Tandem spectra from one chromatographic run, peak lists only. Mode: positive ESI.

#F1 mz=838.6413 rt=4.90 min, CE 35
{95.0854, 47%} {101.8891, 38%} {109.1011, 50%} {111.9593, 39%} {151.1100, 55%} {159.1375, 57%} {227.2007, 100%} {274.7115, 65%} {320.8254, 71%} {330.8980, 62%} {440.3269, 65%} {468.4810, 73%} {521.3508, 88%} {736.6161, 88%}

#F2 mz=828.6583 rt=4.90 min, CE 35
{110.1123, 12%} {117.1185, 13%} {158.8826, 21%} {165.9713, 17%} {184.0737, 100%} {213.1856, 19%} {251.2728, 21%} {264.7340, 20%} {270.8038, 19%} {288.1634, 20%} {370.1664, 25%} {373.3622, 23%} {403.9774, 25%} {532.4951, 22%}

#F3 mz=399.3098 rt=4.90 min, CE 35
{69.9837, 8%} {241.1254, 9%} {271.1820, 9%} {318.8465, 11%} {399.3093, 100%}

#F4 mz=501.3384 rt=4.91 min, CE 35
{74.8810, 10%} {79.0772, 9%} {108.0621, 9%} {167.1362, 9%} {335.0244, 10%} {501.3397, 100%}

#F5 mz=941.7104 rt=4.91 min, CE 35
{109.1009, 48%} {110.0843, 43%} {142.8544, 58%} {194.0878, 100%} {233.0282, 91%} {312.0871, 69%} {434.3369, 88%} {453.1383, 80%} {712.2657, 90%}

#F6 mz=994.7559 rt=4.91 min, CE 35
{107.0854, 54%} {123.1172, 60%} {129.0703, 62%} {136.8437, 52%} {150.8650, 60%} {166.0998, 53%} {175.0860, 80%} {341.0255, 73%} {342.6859, 78%} {378.3450, 70%} {486.3474, 71%} {686.8284, 67%} {848.3220, 91%} {994.7556, 100%}

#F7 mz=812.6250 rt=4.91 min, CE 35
{95.0856, 61%} {109.1013, 57%} {120.0413, 57%} {145.0005, 52%} {160.8036, 65%} {163.9299, 64%} {177.7921, 63%} {184.0738, 71%} {313.2755, 80%} {348.3284, 83%} {378.3332, 72%} {467.3758, 100%} {483.3704, 100%} {763.0507, 77%}

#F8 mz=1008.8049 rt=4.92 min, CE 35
{133.0859, 100%} {140.1135, 40%} {151.1469, 37%} {152.0826, 32%} {177.1127, 55%} {197.2541, 39%} {244.0602, 47%} {258.1636, 52%} {260.9523, 45%} {365.6715, 49%} {482.3919, 56%} {615.4945, 61%} {617.0547, 44%} {724.9777, 47%}

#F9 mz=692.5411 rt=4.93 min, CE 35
{89.0598, 28%} {184.0737, 100%} {185.0771, 22%} {187.8530, 15%} {268.8702, 16%} {301.8036, 16%} {320.0250, 13%} {342.2935, 13%} {470.2963, 17%} {605.6859, 16%}

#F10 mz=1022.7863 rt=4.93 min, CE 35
{188.1811, 80%} {200.1533, 68%} {220.1998, 74%} {356.6960, 100%} {357.8288, 79%} {518.7369, 81%} {567.5149, 96%} {655.2076, 84%} {872.1580, 83%}

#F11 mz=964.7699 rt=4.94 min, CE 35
{114.9036, 40%} {119.9724, 45%} {133.0859, 100%} {235.0012, 56%} {262.7360, 55%} {282.2754, 58%} {467.8420, 54%} {664.9490, 70%} {828.5151, 60%}

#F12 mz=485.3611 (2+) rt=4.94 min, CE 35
{133.0860, 2%} {138.7932, 1%} {156.0405, 1%} {172.1007, 1%} {173.4621, 13%} {205.9887, 1%} {445.3683, 1%} {467.3511, 14%} {485.3611, 100%} {551.8970, 1%} {648.0899, 1%} {710.8355, 1%} {721.2321, 1%} {932.3334, 1%}

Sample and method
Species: Homo sapiens
Instrument: Obitrap ID-X Tribrid
Method: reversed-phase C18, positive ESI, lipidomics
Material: tibial bone
Time: 2-10 days (fresh, pre-placement)
Clinical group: deceased body donor
Decomposition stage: Fresh
Project: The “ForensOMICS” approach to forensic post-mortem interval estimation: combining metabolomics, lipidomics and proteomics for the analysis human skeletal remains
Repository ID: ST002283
